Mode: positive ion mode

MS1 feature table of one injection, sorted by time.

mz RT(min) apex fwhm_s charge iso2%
117.935 1.67 2.0e1 3 - -
121.066 1.67 1.8e1 3 - -
147.034 1.67 1.1e1 4 - -
166.059 1.68 2.6e1 4 - -
139.962 1.68 1.4e1 4 - -
143.037 1.68 9.8e0 5 - -
143.961 1.69 1.7e1 9 - -
127.037 1.69 1.0e1 5 - -
158.963 1.70 4.1e1 11 - -
114.970 1.72 1.1e1 6 - -
292.141 1.72 1.0e1 6 - -
135.942 1.72 9.1e0 4 - -
147.044 1.73 1.1e1 6 - -
229.960 1.73 1.1e1 3 - -
107.955 1.73 9.1e0 3 - -
182.081 1.74 2.0e1 7 - -
115.039 1.75 7.1e0 3 - -
166.064 1.76 2.3e1 5 - -
114.973 1.76 7.5e0 4 - -
155.002 1.77 1.6e1 3 - -
127.041 1.78 9.1e0 5 - -
117.936 1.78 1.7e1 5 - -
385.086 1.80 2.7e1 3 - -
190.071 1.80 1.2e1 6 - -
514.129 1.81 5.2e1 4 - -
145.962 1.82 7.1e0 5 - -
128.953 1.84 2.6e1 13 - -
288.055 1.84 7.1e0 5 - -
158.964 1.84 5.3e1 9 - -
117.941 1.85 7.8e0 3 - -
269.565 1.87 1.7e1 3 - -
148.054 1.87 1.1e1 3 - -
119.050 1.88 4.2e1 3 - -
409.082 1.88 2.0e1 5 - -
381.086 1.88 1.2e1 2 - -
243.053 1.88 1.0e1 3 - -
217.955 1.89 3.1e1 2 - -
242.561 1.89 1.1e1 3 - -
269.166 1.89 3.4e1 3 - -
152.055 1.89 2.9e1 3 - -
